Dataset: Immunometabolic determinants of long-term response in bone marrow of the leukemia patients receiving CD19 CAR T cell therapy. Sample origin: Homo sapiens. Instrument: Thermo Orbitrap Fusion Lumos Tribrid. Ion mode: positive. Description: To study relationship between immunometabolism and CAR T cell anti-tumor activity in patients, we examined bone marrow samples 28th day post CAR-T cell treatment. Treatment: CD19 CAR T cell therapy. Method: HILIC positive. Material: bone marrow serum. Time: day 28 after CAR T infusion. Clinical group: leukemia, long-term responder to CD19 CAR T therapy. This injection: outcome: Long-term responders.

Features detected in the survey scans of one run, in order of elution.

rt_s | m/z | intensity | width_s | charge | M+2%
93 | 247.0882 | 2.2e5 | 5 | - | -
93 | 330.2640 | 2.2e5 | 5 | - | -
93 | 391.1668 | 2.1e5 | 7 | - | -
93 | 249.1849 | 1.5e6 | 7 | 1 | -
93 | 89.0597 | 3.3e5 | 15 | - | -
93 | 233.1650 | 2.0e5 | 10 | - | -
93 | 329.2077 | 1.7e5 | 3 | - | -
94 | 583.2541 | 3.5e5 | 11 | - | -
94 | 460.2835 | 2.9e5 | 7 | - | -
94 | 163.1481 | 2.1e5 | 3 | - | -
94 | 256.1755 | 1.1e6 | 5 | - | -
94 | 138.0913 | 6.1e5 | 21 | - | -
94 | 125.0902 | 1.8e5 | 7 | - | -
95 | 151.0965 | 5.5e5 | 16 | - | -
95 | 181.0722 | 5.2e5 | 2 | - | -
95 | 503.3061 | 3.9e5 | 10 | - | -
95 | 212.1645 | 3.3e5 | 6 | - | -
95 | 133.0859 | 2.9e5 | 16 | - | -
95 | 261.0654 | 2.6e5 | 19 | - | -
95 | 609.3882 | 2.6e5 | 7 | - | -
95 | 286.0977 | 1.8e5 | 7 | - | -
95 | 177.1121 | 1.8e5 | 11 | - | -
95 | 263.1643 | 1.6e5 | 4 | - | -
95 | 156.1131 | 4.7e5 | 48 | - | -
95 | 676.5467 | 2.9e5 | 19 | - | -
95 | 230.1749 | 1.9e5 | 3 | - | -
96 | 80.1309 | 5.7e5 | 179 | - | -
96 | 545.3428 | 3.1e5 | 57 | - | -
96 | 187.1441 | 1.9e5 | 3 | - | -
96 | 424.3427 | 1.8e5 | 6 | - | -
97 | 126.0913 | 1.0e6 | 9 | 1 | -
97 | 139.1230 | 9.8e5 | 50 | - | -
97 | 568.3394 | 3.7e5 | 32 | - | -
97 | 510.3551 | 3.2e5 | 15 | - | -
97 | 335.2793 | 2.8e5 | 12 | - | -
97 | 547.3582 | 2.3e5 | 35 | - | -
97 | 384.7723 | 1.9e5 | 4 | - | -
97 | 461.2067 | 1.8e5 | 11 | - | -
97 | 542.3227 | 1.7e5 | 7 | - | -
97 | 608.3853 | 7.6e5 | 12 | - | -
98 | 675.5430 | 6.8e5 | 21 | - | -
98 | 305.1573 | 6.1e5 | 3 | - | -
98 | 175.0342 | 1.8e5 | 7 | - | -
98 | 349.1833 | 9.7e5 | 5 | - | -
98 | 400.0776 | 7.4e5 | 2 | - | -
98 | 600.2925 | 2.7e5 | 5 | - | -
98 | 224.1758 | 1.9e5 | 21 | - | -
98 | 379.1746 | 1.9e5 | 5 | - | -
98 | 238.1906 | 1.7e5 | 4 | - | -
98 | 377.2321 | 1.6e5 | 3 | - | -
99 | 375.2164 | 2.7e5 | 3 | - | -
99 | 389.1960 | 2.0e5 | 8 | - | -
99 | 84.0636 | 1.6e5 | 18 | - | -
100 | 601.3017 | 9.2e5 | 4 | 1 | -
100 | 81.0447 | 5.8e5 | 31 | - | -
100 | 768.5891 | 2.9e5 | 13 | - | -
100 | 705.5816 | 2.8e5 | 19 | - | -
100 | 315.1705 | 2.4e5 | 8 | - | -
100 | 84.3983 | 1.8e5 | 9 | - | -
100 | 767.5769 | 1.7e5 | 4 | - | -
100 | 124.0869 | 1.9e6 | 30 | - | -
100 | 178.2874 | 1.5e6 | 2 | - | -
100 | 277.0779 | 5.8e5 | 3 | - | -
100 | 426.3580 | 5.5e5 | 34 | - | -
100 | 781.5559 | 4.6e5 | 19 | - | -
100 | 673.5272 | 2.3e5 | 7 | - | -
100 | 754.5378 | 2.1e5 | 16 | - | -
100 | 360.2379 | 2.0e5 | 12 | - | -
101 | 227.0599 | 1.4e6 | 6 | - | -
101 | 167.0386 | 1.0e6 | 6 | - | -
101 | 246.0677 | 1.0e6 | 6 | - | -
101 | 393.2095 | 9.8e5 | 5 | 1 | -
101 | 550.6283 | 3.5e5 | 3 | - | -
101 | 207.1104 | 3.4e5 | 7 | - | -
101 | 143.1179 | 3.1e5 | 3 | - | -
101 | 365.1572 | 2.7e5 | 4 | - | -
101 | 170.0382 | 2.3e5 | 4 | - | -
101 | 98.0600 | 1.8e5 | 6 | - | -
101 | 789.6153 | 1.7e5 | 11 | - | -
101 | 208.1332 | 1.7e5 | 7 | - | -
101 | 770.5678 | 1.6e5 | 3 | - | -
101 | 116.1070 | 1.5e5 | 9 | - | -
101 | 267.0523 | 1.1e6 | 5 | - | -
101 | 198.0332 | 8.5e5 | 5 | - | -
101 | 104.1070 | 5.2e5 | 9 | - | -
101 | 409.1834 | 3.4e5 | 6 | - | -
101 | 435.2883 | 1.6e5 | 4 | - | -
102 | 97.0760 | 8.4e5 | 41 | - | -
102 | 144.0226 | 3.5e5 | 8 | - | -
102 | 84.2869 | 2.1e5 | 24 | - | -
102 | 147.0765 | 1.8e5 | 14 | - | -
102 | 113.0710 | 1.7e5 | 18 | - | -
102 | 102.1277 | 1.2e6 | 9 | - | -
102 | 178.2910 | 1.0e6 | 4 | - | -
102 | 780.5521 | 9.5e5 | 24 | - | -
102 | 437.2356 | 5.5e5 | 6 | - | -
102 | 794.6048 | 2.9e5 | 15 | - | -
102 | 453.2092 | 2.6e5 | 5 | - | -
102 | 569.3428 | 1.8e5 | 20 | - | -
102 | 125.0902 | 1.6e5 | 3 | - | -
